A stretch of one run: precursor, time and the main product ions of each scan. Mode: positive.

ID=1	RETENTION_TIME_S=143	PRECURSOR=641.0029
m/z | Intensity
186.072 | 17
190.048 | 16
251.932 | 15
277.967 | 16
364.955 | 19
377.800 | 15
387.474 | 14
432.379 | 17
447.875 | 26
502.154 | 16
517.975 | 19
538.020 | 17
568.688 | 21
582.018 | 21
601.982 | 14
602.022 | 100
638.995 | 16
641.005 | 33

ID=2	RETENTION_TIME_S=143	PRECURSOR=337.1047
m/z | Intensity
85.028 | 6
120.080 | 5
129.108 | 9
145.028 | 6
171.103 | 5
176.014 | 5
201.993 | 6
241.076 | 5
243.158 | 7
303.039 | 9
312.918 | 6
314.210 | 5
314.987 | 6
315.041 | 10
330.178 | 8
331.208 | 12
335.177 | 5
337.101 | 100

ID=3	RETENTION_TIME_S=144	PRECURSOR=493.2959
m/z | Intensity
112.115 | 16
120.054 | 14
145.025 | 16
155.115 | 45
177.059 | 16
214.195 | 31
252.085 | 22
265.086 | 100
315.163 | 20
325.014 | 20
355.145 | 16
421.162 | 17
421.209 | 17
424.516 | 15
441.914 | 16
451.241 | 22
464.259 | 34
491.215 | 18

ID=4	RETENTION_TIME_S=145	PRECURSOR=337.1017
m/z | Intensity
80.948 | 7
86.096 | 5
113.059 | 5
129.105 | 10
145.030 | 7
172.056 | 6
178.118 | 7
212.056 | 4
231.110 | 4
236.023 | 4
240.129 | 6
275.191 | 5
282.030 | 5
294.725 | 4
303.129 | 5
307.111 | 5
309.253 | 4
337.105 | 100

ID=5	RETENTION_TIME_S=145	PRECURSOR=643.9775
m/z | Intensity
204.065 | 21
210.921 | 20
213.087 | 17
254.929 | 17
266.929 | 20
351.959 | 26
392.107 | 28
455.994 | 31
457.984 | 23
493.723 | 18
497.109 | 18
518.023 | 25
541.996 | 22
582.011 | 35
593.624 | 18
602.018 | 74
641.004 | 100
641.504 | 57

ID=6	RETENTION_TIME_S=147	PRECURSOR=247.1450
m/z | Intensity
84.079 | 18
112.113 | 18
119.049 | 15
120.053 | 14
121.028 | 9
129.140 | 22
146.035 | 12
147.042 | 9
155.117 | 64
165.068 | 12
194.070 | 14
209.100 | 29
210.099 | 19
229.203 | 69
237.094 | 20
238.100 | 12
239.135 | 17
247.146 | 100

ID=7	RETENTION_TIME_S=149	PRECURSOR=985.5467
m/z | Intensity
251.072 | 4
265.088 | 13
344.197 | 4
348.165 | 4
464.248 | 8
474.833 | 4
488.100 | 5
489.072 | 5
493.233 | 7
493.281 | 100
494.281 | 21
495.287 | 10
506.332 | 4
622.030 | 4
630.961 | 4
791.480 | 4
861.108 | 4
985.559 | 4

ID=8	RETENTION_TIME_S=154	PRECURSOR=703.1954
m/z | Intensity
81.033 | 8
162.055 | 100
163.056 | 11
190.048 | 33
208.058 | 26
209.062 | 10
280.068 | 7
316.054 | 6
316.086 | 14
317.090 | 8
334.091 | 15
352.106 | 14
404.157 | 6
551.013 | 6
643.966 | 6
644.012 | 36
685.207 | 7
703.194 | 47

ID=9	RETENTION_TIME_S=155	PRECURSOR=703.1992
m/z | Intensity
162.055 | 100
163.058 | 11
190.054 | 29
208.063 | 9
292.082 | 7
298.073 | 6
316.082 | 12
334.060 | 7
334.092 | 22
352.103 | 12
443.113 | 6
496.695 | 6
559.149 | 6
601.180 | 10
644.011 | 70
645.011 | 12
667.181 | 15
685.178 | 8

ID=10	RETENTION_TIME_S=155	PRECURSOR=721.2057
m/z | Intensity
162.056 | 100
163.056 | 20
190.049 | 49
191.055 | 20
208.060 | 30
316.083 | 24
337.099 | 8
352.097 | 22
479.143 | 17
523.118 | 10
559.161 | 31
560.161 | 20
561.169 | 16
622.035 | 12
623.040 | 10
637.908 | 10
698.085 | 11
721.209 | 13

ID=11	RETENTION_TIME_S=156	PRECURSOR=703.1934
m/z | Intensity
159.036 | 9
162.059 | 31
190.051 | 20
204.089 | 11
256.929 | 8
316.083 | 19
334.084 | 11
373.160 | 9
382.874 | 8
403.144 | 8
417.341 | 10
480.564 | 11
520.244 | 8
602.022 | 24
622.036 | 9
626.656 | 10
644.014 | 100
645.001 | 22

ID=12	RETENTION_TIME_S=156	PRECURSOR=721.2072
m/z | Intensity
144.041 | 16
162.056 | 100
163.064 | 13
190.050 | 60
191.056 | 18
195.028 | 9
208.062 | 18
280.083 | 13
298.067 | 10
316.079 | 32
334.090 | 30
352.106 | 41
391.246 | 11
529.583 | 9
559.161 | 18
560.157 | 25
561.173 | 17
721.205 | 14

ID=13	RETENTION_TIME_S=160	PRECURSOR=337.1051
m/z | Intensity
86.099 | 7
145.105 | 7
147.045 | 8
154.945 | 7
177.057 | 15
211.043 | 10
216.909 | 7
221.043 | 7
249.007 | 7
273.051 | 7
285.069 | 7
294.018 | 7
308.927 | 10
312.985 | 6
314.955 | 7
325.175 | 7
332.213 | 6
337.108 | 100

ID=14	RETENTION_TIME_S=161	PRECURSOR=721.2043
m/z | Intensity
100.068 | 6
109.029 | 9
126.057 | 7
162.056 | 100
164.064 | 6
190.052 | 63
191.052 | 6
208.062 | 29
316.082 | 72
318.089 | 6
334.096 | 26
352.102 | 62
478.121 | 9
559.156 | 59
560.176 | 12
563.005 | 7
622.026 | 10
703.209 | 6

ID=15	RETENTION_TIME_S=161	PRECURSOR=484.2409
m/z | Intensity
144.980 | 8
149.060 | 12
163.036 | 22
177.051 | 62
233.069 | 8
233.106 | 8
234.114 | 13
235.113 | 11
291.165 | 9
304.206 | 11
305.186 | 19
306.190 | 8
308.197 | 41
309.208 | 8
322.215 | 54
323.214 | 11
324.219 | 10
484.245 | 100

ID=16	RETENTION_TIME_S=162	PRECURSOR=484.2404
m/z | Intensity
135.047 | 6
145.029 | 13
155.115 | 5
163.039 | 21
177.056 | 32
178.053 | 7
219.013 | 5
219.113 | 5
234.114 | 22
290.183 | 5
301.130 | 5
305.190 | 5
308.196 | 8
322.214 | 45
323.216 | 6
357.165 | 5
467.220 | 5
484.244 | 100

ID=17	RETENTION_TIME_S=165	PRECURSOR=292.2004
m/z | Intensity
102.044 | 7
119.050 | 8
129.048 | 8
129.139 | 5
147.043 | 66
203.052 | 5
204.075 | 5
204.103 | 39
205.109 | 9
208.027 | 10
221.108 | 6
221.130 | 7
222.960 | 7
226.047 | 6
245.008 | 6
259.109 | 7
275.176 | 24
292.202 | 100

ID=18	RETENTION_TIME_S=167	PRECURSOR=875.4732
m/z | Intensity
147.046 | 7
161.063 | 4
204.102 | 16
236.105 | 4
274.202 | 4
292.201 | 27
293.202 | 4
438.148 | 5
438.238 | 100
439.243 | 27
440.243 | 4
492.416 | 4
494.201 | 4
532.258 | 4
549.110 | 4
612.008 | 4
618.256 | 6
622.033 | 12

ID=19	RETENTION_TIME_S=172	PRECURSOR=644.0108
m/z | Intensity
192.033 | 6
197.165 | 5
292.018 | 6
297.991 | 5
334.766 | 6
356.067 | 6
435.988 | 6
455.417 | 7
505.026 | 7
521.987 | 8
533.940 | 6
550.974 | 6
554.124 | 5
564.080 | 9
602.014 | 16
641.001 | 38
642.293 | 6
644.012 | 100

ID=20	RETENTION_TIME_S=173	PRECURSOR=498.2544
m/z | Intensity
145.028 | 11
146.032 | 3
146.165 | 2
149.059 | 3
177.055 | 46
178.058 | 6
179.055 | 2
234.114 | 19
235.117 | 2
248.131 | 2
251.136 | 4
304.200 | 6
305.188 | 7
306.189 | 1
322.214 | 30
323.217 | 6
481.235 | 2
498.260 | 100

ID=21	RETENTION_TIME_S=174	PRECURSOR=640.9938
m/z | Intensity
126.058 | 17
162.055 | 21
207.063 | 18
248.919 | 15
269.071 | 22
274.935 | 23
299.004 | 18
312.932 | 19
313.995 | 16
328.889 | 15
336.954 | 16
357.082 | 16
436.377 | 16
549.895 | 19
554.592 | 19
602.030 | 100
603.022 | 22
622.021 | 16

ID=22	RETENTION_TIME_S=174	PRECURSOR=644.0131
m/z | Intensity
145.047 | 4
308.043 | 4
324.137 | 4
328.003 | 4
347.222 | 4
462.155 | 4
500.919 | 4
510.659 | 4
526.611 | 5
534.200 | 4
542.008 | 4
583.339 | 5
602.027 | 13
603.022 | 6
622.016 | 6
641.005 | 20
641.511 | 11
644.012 | 100

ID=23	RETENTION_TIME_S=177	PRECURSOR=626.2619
m/z | Intensity
245.935 | 7
247.930 | 3
289.944 | 4
331.954 | 4
477.000 | 4
540.005 | 3
541.013 | 5
622.033 | 10
623.030 | 100
624.034 | 25

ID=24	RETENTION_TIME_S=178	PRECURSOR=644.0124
m/z | Intensity
147.950 | 4
162.035 | 5
210.930 | 4
239.129 | 3
288.924 | 4
328.733 | 4
348.778 | 4
351.103 | 3
521.462 | 4
560.435 | 4
582.014 | 4
602.028 | 7
603.026 | 7
613.581 | 3
619.814 | 3
627.796 | 4
641.003 | 27
644.009 | 100

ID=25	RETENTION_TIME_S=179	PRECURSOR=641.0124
m/z | Intensity
189.034 | 32
248.006 | 32
373.962 | 44
432.384 | 34
454.174 | 34
478.402 | 32
484.957 | 33
494.950 | 35
533.641 | 39
548.147 | 31
554.040 | 41
563.704 | 34
579.636 | 33
583.979 | 50
584.377 | 39
601.962 | 35
602.024 | 100
618.308 | 34

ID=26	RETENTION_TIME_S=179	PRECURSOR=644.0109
m/z | Intensity
397.936 | 6
429.121 | 5
444.860 | 5
461.978 | 5
481.094 | 5
518.010 | 5
539.121 | 5
562.014 | 7
582.023 | 5
602.022 | 14
603.022 | 9
604.278 | 5
641.001 | 20
641.201 | 6
641.246 | 5
641.504 | 11
642.372 | 5
644.014 | 100

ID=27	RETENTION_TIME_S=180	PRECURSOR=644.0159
m/z | Intensity
176.978 | 2
372.655 | 2
393.976 | 5
455.672 | 2
472.550 | 2
473.058 | 2
544.130 | 2
548.487 | 2
562.006 | 2
580.494 | 2
602.024 | 10
622.043 | 3
623.070 | 2
639.961 | 2
640.998 | 23
641.506 | 8
642.155 | 2
644.009 | 100

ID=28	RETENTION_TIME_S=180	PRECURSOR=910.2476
m/z | Intensity
162.054 | 100
163.062 | 20
190.049 | 45
208.062 | 31
248.028 | 11
316.075 | 20
428.339 | 11
506.298 | 11
520.044 | 10
525.103 | 16
560.170 | 13
623.030 | 14
631.173 | 13
667.161 | 17
668.148 | 11
811.503 | 10
905.345 | 11
910.245 | 11

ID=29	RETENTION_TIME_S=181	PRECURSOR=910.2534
m/z | Intensity
162.056 | 100
163.058 | 12
190.049 | 54
208.059 | 23
270.078 | 15
316.080 | 29
334.090 | 10
335.087 | 12
352.104 | 32
560.179 | 10
622.014 | 22
667.169 | 20
668.177 | 18
685.188 | 15
703.199 | 15
704.183 | 11
761.039 | 11
910.247 | 16

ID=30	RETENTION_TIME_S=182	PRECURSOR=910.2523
m/z | Intensity
162.056 | 100
163.056 | 24
187.111 | 10
190.050 | 41
208.059 | 28
262.008 | 8
270.077 | 10
316.085 | 16
352.104 | 24
473.094 | 9
481.077 | 14
580.403 | 9
622.046 | 13
667.180 | 9
668.206 | 10
685.184 | 10
704.203 | 9
786.639 | 10

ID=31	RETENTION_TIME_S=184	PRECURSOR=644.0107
m/z | Intensity
132.910 | 4
188.134 | 4
199.037 | 5
237.985 | 4
290.022 | 4
329.106 | 4
377.153 | 4
417.171 | 4
453.060 | 5
478.138 | 4
479.992 | 5
552.500 | 4
581.976 | 5
583.944 | 6
602.020 | 13
603.011 | 5
640.999 | 30
644.009 | 100

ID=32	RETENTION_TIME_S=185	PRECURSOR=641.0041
m/z | Intensity
121.084 | 27
237.002 | 26
287.948 | 30
327.956 | 26
328.671 | 35
373.975 | 28
412.890 | 26
479.986 | 27
488.149 | 40
493.147 | 26
499.186 | 33
500.133 | 27
502.022 | 28
541.996 | 31
602.018 | 78
603.023 | 44
637.989 | 33
641.009 | 100

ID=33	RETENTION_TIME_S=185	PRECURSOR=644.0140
m/z | Intensity
144.106 | 2
162.049 | 2
177.051 | 3
226.061 | 2
246.923 | 3
398.994 | 3
438.307 | 2
464.136 | 2
484.418 | 3
494.054 | 2
508.266 | 2
577.129 | 3
602.018 | 9
622.044 | 4
641.005 | 14
641.128 | 3
641.503 | 6
644.012 | 100

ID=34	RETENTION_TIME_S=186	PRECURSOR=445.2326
m/z | Intensity
137.061 | 39
138.064 | 8
162.119 | 6
163.076 | 7
218.112 | 6
250.146 | 43
267.171 | 53
267.208 | 5
268.175 | 14
285.180 | 6
297.098 | 5
338.110 | 7
341.102 | 6
350.186 | 7
357.106 | 6
372.223 | 5
419.381 | 5
445.238 | 100

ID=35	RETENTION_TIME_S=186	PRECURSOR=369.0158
m/z | Intensity
95.089 | 63
163.145 | 60
208.972 | 68
216.994 | 54
227.924 | 93
229.929 | 74
243.943 | 75
247.936 | 100
272.943 | 67
328.997 | 54
339.004 | 60
348.714 | 58
355.755 | 61
357.233 | 67
357.999 | 96
359.258 | 58
360.010 | 60
366.794 | 56

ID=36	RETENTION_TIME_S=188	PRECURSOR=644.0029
m/z | Intensity
93.068 | 3
155.005 | 3
171.004 | 3
207.955 | 3
317.882 | 3
395.283 | 3
398.388 | 3
411.924 | 3
500.000 | 3
533.129 | 3
561.550 | 3
581.668 | 3
582.007 | 4
602.022 | 15
641.012 | 13
641.502 | 7
642.004 | 3
644.010 | 100

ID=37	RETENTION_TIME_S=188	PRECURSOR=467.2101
m/z | Intensity
132.167 | 11
140.982 | 8
147.042 | 18
158.018 | 7
162.057 | 8
172.148 | 9
209.051 | 8
226.082 | 8
235.011 | 8
253.009 | 10
264.017 | 9
379.234 | 11
406.133 | 13
411.712 | 9
423.465 | 9
426.177 | 8
432.275 | 8
467.213 | 100

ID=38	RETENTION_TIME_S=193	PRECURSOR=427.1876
m/z | Intensity
119.057 | 10
145.029 | 28
163.001 | 9
163.036 | 19
177.056 | 100
178.059 | 23
180.114 | 9
185.131 | 8
235.031 | 9
251.141 | 32
265.154 | 87
266.155 | 13
313.130 | 11
369.038 | 8
386.937 | 8
404.456 | 9
406.044 | 9
427.189 | 70

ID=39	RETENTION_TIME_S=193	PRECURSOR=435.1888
m/z | Intensity
125.985 | 5
166.079 | 7
175.030 | 7
183.025 | 7
226.068 | 6
259.033 | 5
267.068 | 6
281.052 | 7
366.097 | 6
384.126 | 7
386.170 | 7
389.983 | 7
393.043 | 7
397.026 | 6
413.973 | 7
420.164 | 9
423.902 | 6
435.192 | 100

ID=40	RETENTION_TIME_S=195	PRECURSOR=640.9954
m/z | Intensity
90.867 | 35
166.085 | 35
207.068 | 51
257.079 | 46
270.829 | 38
287.077 | 38
308.065 | 43
388.054 | 41
437.001 | 36
517.375 | 49
526.927 | 39
555.871 | 36
596.706 | 49
602.018 | 100
610.344 | 38
619.386 | 39
622.334 | 43
638.692 | 43

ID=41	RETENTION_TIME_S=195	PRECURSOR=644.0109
m/z | Intensity
147.046 | 7
216.007 | 5
270.916 | 6
323.234 | 5
331.115 | 6
337.412 | 6
460.958 | 5
518.561 | 5
533.090 | 9
538.041 | 6
602.013 | 11
603.031 | 11
604.246 | 6
622.039 | 6
641.007 | 31
641.507 | 8
642.272 | 10
644.006 | 100

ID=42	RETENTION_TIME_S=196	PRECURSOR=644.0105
m/z | Intensity
204.099 | 3
215.138 | 6
283.250 | 4
440.971 | 3
491.385 | 4
496.236 | 4
544.464 | 4
560.039 | 4
582.028 | 7
599.555 | 4
602.023 | 15
622.017 | 5
631.008 | 4
641.007 | 22
641.496 | 4
642.007 | 5
642.278 | 5
644.010 | 100

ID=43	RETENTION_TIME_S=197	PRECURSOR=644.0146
m/z | Intensity
76.112 | 3
162.052 | 3
264.015 | 3
275.116 | 2
435.116 | 2
477.325 | 3
494.658 | 3
554.648 | 3
571.042 | 3
602.014 | 4
641.006 | 25
641.335 | 3
641.504 | 7
642.020 | 3
642.281 | 4
642.321 | 3
642.502 | 4
644.008 | 100

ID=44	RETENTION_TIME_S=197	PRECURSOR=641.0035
m/z | Intensity
147.041 | 29
163.069 | 17
176.048 | 19
212.911 | 17
228.890 | 36
286.940 | 27
323.094 | 19
408.141 | 18
471.262 | 18
477.495 | 19
484.900 | 19
539.087 | 19
582.019 | 27
602.020 | 100
602.070 | 19
622.030 | 22
637.982 | 37
640.999 | 71

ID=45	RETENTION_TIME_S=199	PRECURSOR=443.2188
m/z | Intensity
117.035 | 13
145.028 | 22
147.043 | 7
149.057 | 14
177.054 | 100
178.057 | 20
248.121 | 11
250.151 | 8
267.170 | 79
329.210 | 7
339.215 | 8
381.003 | 7
381.717 | 7
383.720 | 9
395.690 | 7
400.051 | 7
400.078 | 7
443.223 | 89

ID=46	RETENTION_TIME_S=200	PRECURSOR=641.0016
m/z | Intensity
138.129 | 19
145.048 | 27
181.047 | 19
254.043 | 18
332.209 | 18
338.104 | 18
338.204 | 18
363.081 | 21
385.243 | 23
442.074 | 20
488.078 | 19
547.720 | 18
582.009 | 21
583.987 | 20
602.022 | 89
621.968 | 19
625.350 | 21
641.000 | 100

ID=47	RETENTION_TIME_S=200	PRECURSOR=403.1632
m/z | Intensity
85.028 | 7
135.108 | 6
136.082 | 6
172.948 | 6
178.012 | 6
265.933 | 6
270.078 | 7
318.997 | 6
335.936 | 6
354.993 | 6
369.003 | 6
378.000 | 10
378.999 | 8
379.879 | 6
380.959 | 6
383.192 | 6
390.034 | 7
403.164 | 100

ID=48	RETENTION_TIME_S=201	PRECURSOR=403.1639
m/z | Intensity
95.050 | 4
110.073 | 5
140.905 | 5
148.106 | 6
152.032 | 5
166.093 | 6
259.111 | 6
280.074 | 6
288.918 | 4
299.175 | 6
352.115 | 8
356.126 | 5
361.181 | 5
371.125 | 5
400.481 | 5
401.192 | 5
401.350 | 5
403.165 | 100

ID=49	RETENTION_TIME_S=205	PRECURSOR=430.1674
m/z | Intensity
117.035 | 28
147.047 | 30
147.118 | 16
151.051 | 15
168.984 | 13
177.048 | 25
200.991 | 17
228.075 | 13
232.984 | 15
234.082 | 17
260.830 | 13
272.139 | 13
322.816 | 17
323.688 | 15
355.086 | 13
360.020 | 14
386.947 | 15
430.169 | 100

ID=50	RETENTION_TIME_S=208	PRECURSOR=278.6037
m/z | Intensity
117.032 | 16
145.028 | 34
149.061 | 14
151.077 | 10
174.051 | 12
177.055 | 63
192.070 | 19
214.998 | 11
218.992 | 15
235.998 | 15
240.035 | 11
240.073 | 20
241.077 | 13
249.084 | 100
254.010 | 17
255.023 | 14
258.091 | 82
267.094 | 42

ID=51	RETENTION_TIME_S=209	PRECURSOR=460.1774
m/z | Intensity
95.085 | 33
101.980 | 10
145.027 | 54
177.055 | 22
178.061 | 14
210.012 | 12
240.054 | 13
243.106 | 10
248.127 | 26
254.007 | 16
287.141 | 9
300.213 | 11
307.066 | 9
308.078 | 10
315.958 | 12
324.076 | 11
431.276 | 14
460.172 | 100

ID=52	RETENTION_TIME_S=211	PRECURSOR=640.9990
m/z | Intensity
152.976 | 18
184.067 | 18
195.123 | 18
196.028 | 20
198.131 | 17
228.143 | 17
292.001 | 18
315.030 | 19
435.237 | 19
515.168 | 17
518.004 | 17
539.998 | 18
547.093 | 17
553.015 | 20
597.639 | 19
600.940 | 20
602.021 | 100
639.403 | 25

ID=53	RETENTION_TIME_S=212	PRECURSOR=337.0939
m/z | Intensity
110.104 | 72
162.848 | 58
172.945 | 53
175.060 | 47
178.959 | 74
191.123 | 51
197.030 | 49
205.091 | 56
237.114 | 56
243.014 | 77
281.171 | 72
286.298 | 56
287.153 | 47
299.924 | 53
317.010 | 84
328.671 | 60
331.215 | 72
335.226 | 100

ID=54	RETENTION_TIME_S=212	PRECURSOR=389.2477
m/z | Intensity
109.068 | 7
113.134 | 11
178.996 | 8
226.953 | 11
231.059 | 8
254.923 | 8
269.128 | 8
275.059 | 10
283.179 | 18
333.013 | 8
355.230 | 8
365.955 | 8
366.108 | 12
373.280 | 7
376.458 | 7
380.160 | 12
387.237 | 8
389.252 | 100

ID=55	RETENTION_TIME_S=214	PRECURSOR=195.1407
m/z | Intensity
81.069 | 22
95.083 | 19
131.949 | 27
134.953 | 27
135.043 | 100
135.102 | 14
136.041 | 24
139.071 | 19
152.145 | 15
152.978 | 21
153.127 | 26
158.153 | 33
172.978 | 18
189.002 | 17

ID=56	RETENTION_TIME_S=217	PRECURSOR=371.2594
m/z | Intensity
147.116 | 72
199.159 | 41
210.917 | 54
229.162 | 43
246.920 | 59
247.930 | 100
271.928 | 52
278.031 | 38
285.950 | 42
298.998 | 40
326.280 | 45
335.245 | 42
348.017 | 72
348.954 | 42
349.000 | 77
353.240 | 97
353.958 | 60
371.263 | 97

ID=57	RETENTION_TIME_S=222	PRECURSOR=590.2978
m/z | Intensity
164.070 | 5
211.122 | 4
343.166 | 100
344.169 | 22
464.218 | 4
590.302 | 13

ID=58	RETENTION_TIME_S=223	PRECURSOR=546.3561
m/z | Intensity
156.079 | 15
177.051 | 6
185.139 | 6
207.053 | 6
207.066 | 7
210.123 | 6
290.080 | 6
337.256 | 16
412.277 | 9
430.292 | 7
431.297 | 9
495.995 | 6
501.556 | 7
510.337 | 8
511.290 | 7
529.297 | 8
543.319 | 8
546.357 | 100

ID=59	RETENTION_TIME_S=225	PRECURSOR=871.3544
m/z | Intensity
186.069 | 11
212.254 | 8
277.895 | 8
297.159 | 9
299.133 | 9
414.198 | 8
437.193 | 8
470.931 | 9
471.813 | 9
498.956 | 9
499.220 | 9
622.024 | 10
635.751 | 9
636.232 | 9
812.086 | 9
817.568 | 9
869.348 | 9
871.351 | 100

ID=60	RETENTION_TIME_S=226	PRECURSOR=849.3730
m/z | Intensity
147.044 | 10
177.056 | 41
178.060 | 12
179.097 | 9
201.055 | 11
291.063 | 17
323.090 | 24
411.192 | 12
439.189 | 54
440.188 | 9
457.113 | 9
585.229 | 20
615.239 | 10
622.023 | 11
737.880 | 12
777.953 | 11
839.342 | 10
849.366 | 100

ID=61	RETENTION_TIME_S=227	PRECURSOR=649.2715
m/z | Intensity
119.034 | 11
142.041 | 12
167.077 | 18
173.061 | 11
177.057 | 25
201.053 | 29
213.051 | 12
276.997 | 11
335.094 | 52
337.112 | 11
352.096 | 16
367.118 | 56
368.123 | 27
385.130 | 52
403.255 | 11
553.269 | 20
619.256 | 14
649.280 | 100

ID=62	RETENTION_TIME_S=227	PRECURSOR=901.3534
m/z | Intensity
177.052 | 15
181.134 | 4
195.093 | 4
201.118 | 4
226.022 | 5
325.104 | 10
437.729 | 4
445.138 | 5
514.728 | 6
581.098 | 4
622.021 | 4
656.829 | 4
826.545 | 5
880.375 | 4
897.398 | 5
899.321 | 5
899.372 | 9
901.364 | 100

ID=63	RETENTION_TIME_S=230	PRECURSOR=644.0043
m/z | Intensity
155.088 | 8
160.080 | 8
223.101 | 6
275.247 | 6
325.092 | 6
337.113 | 8
379.019 | 8
379.137 | 7
387.697 | 6
495.502 | 7
503.329 | 6
525.093 | 7
547.326 | 6
558.652 | 9
602.019 | 13
641.016 | 14
641.988 | 6
644.011 | 100

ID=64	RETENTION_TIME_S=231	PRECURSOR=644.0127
m/z | Intensity
177.055 | 6
185.083 | 4
193.093 | 4
202.147 | 5
235.109 | 4
307.992 | 4
316.880 | 4
323.006 | 4
333.252 | 4
458.896 | 4
485.146 | 4
566.015 | 4
587.187 | 4
602.021 | 14
640.963 | 5
641.007 | 11
641.513 | 9
644.010 | 100

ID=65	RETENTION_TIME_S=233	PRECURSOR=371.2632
m/z | Intensity
105.049 | 35
122.985 | 30
186.965 | 44
222.917 | 30
247.935 | 74
269.938 | 50
271.912 | 33
288.987 | 28
289.846 | 38
293.966 | 34
309.958 | 49
319.004 | 63
339.007 | 36
348.740 | 35
349.028 | 31
353.243 | 47
358.012 | 60
360.012 | 100

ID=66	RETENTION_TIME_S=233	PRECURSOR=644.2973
m/z | Intensity
145.031 | 65
172.125 | 52
191.963 | 60
244.060 | 52
329.950 | 54
373.981 | 52
378.909 | 63
449.679 | 54
452.228 | 58
468.239 | 63
476.295 | 56
491.823 | 62
498.280 | 71
518.011 | 58
526.460 | 62
602.039 | 100
622.032 | 73
640.999 | 98

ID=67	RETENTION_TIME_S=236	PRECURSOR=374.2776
m/z | Intensity
119.087 | 4
131.085 | 4
133.101 | 4
135.116 | 4
145.102 | 6
157.100 | 5
159.118 | 9
171.117 | 4
199.149 | 4
213.164 | 6
227.180 | 4
247.168 | 6
261.187 | 5
337.252 | 4
355.263 | 100
356.269 | 27
357.271 | 5
374.278 | 18

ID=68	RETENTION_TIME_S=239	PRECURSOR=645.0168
m/z | Intensity
173.135 | 73
197.127 | 93
236.918 | 68
239.095 | 73
265.031 | 100
345.891 | 71
353.018 | 95
398.400 | 76
422.781 | 78
432.903 | 78
457.068 | 71
481.238 | 93
489.895 | 78
539.480 | 71
547.192 | 78
597.255 | 85
624.259 | 73
641.503 | 71

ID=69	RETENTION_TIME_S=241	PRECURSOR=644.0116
m/z | Intensity
147.053 | 8
177.057 | 6
337.239 | 6
415.325 | 8
527.582 | 6
529.158 | 6
566.026 | 8
573.443 | 9
582.028 | 8
598.358 | 9
599.190 | 6
602.035 | 21
603.027 | 13
622.032 | 16
622.253 | 6
641.003 | 18
641.492 | 6
644.010 | 100

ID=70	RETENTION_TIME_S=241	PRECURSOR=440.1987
m/z | Intensity
98.060 | 6
130.052 | 6
145.029 | 16
177.055 | 100
178.066 | 10
184.136 | 7
235.097 | 6
291.135 | 7
317.084 | 7
325.101 | 14
350.904 | 6
351.091 | 15
359.250 | 6
380.039 | 8
381.218 | 7
414.967 | 6
423.164 | 7
426.452 | 6

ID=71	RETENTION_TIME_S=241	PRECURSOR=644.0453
m/z | Intensity
136.078 | 44
177.054 | 87
185.113 | 48
256.973 | 44
304.079 | 42
374.210 | 45
423.312 | 44
462.865 | 47
486.170 | 64
544.483 | 45
595.123 | 77
602.030 | 100
606.600 | 48
622.035 | 69
640.996 | 89
641.470 | 56
642.004 | 91
642.368 | 48

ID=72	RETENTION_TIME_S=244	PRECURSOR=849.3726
m/z | Intensity
147.043 | 31
159.839 | 14
177.055 | 36
261.122 | 22
278.060 | 11
291.130 | 33
293.082 | 11
307.107 | 20
325.109 | 20
337.210 | 12
351.085 | 36
362.110 | 13
433.810 | 12
439.192 | 25
511.996 | 13
549.184 | 11
585.217 | 22
849.365 | 100

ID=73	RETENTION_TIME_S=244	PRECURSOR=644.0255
m/z | Intensity
152.036 | 34
177.054 | 60
190.043 | 26
254.090 | 26
270.080 | 41
321.895 | 27
340.122 | 27
379.015 | 27
418.714 | 32
446.104 | 32
459.984 | 31
503.079 | 31
515.137 | 26
575.926 | 29
579.940 | 33
591.369 | 27
602.023 | 46
641.002 | 100

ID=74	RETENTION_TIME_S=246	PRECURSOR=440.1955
m/z | Intensity
117.033 | 6
145.029 | 28
149.061 | 15
177.055 | 100
201.058 | 8
222.070 | 4
233.071 | 4
238.111 | 6
265.086 | 4
280.081 | 4
291.129 | 4
292.078 | 6
293.077 | 5
307.103 | 8
310.084 | 4
325.108 | 22
326.108 | 7
379.151 | 4

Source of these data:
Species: Homo sapiens
MS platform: impact
This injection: extract: ethanol-water (9:1); time: day 24; material: feces; method: C18 reverse phase, ESI positive, Maxis Impact HD; clinical group: healthy
Data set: Malawi Legume Study
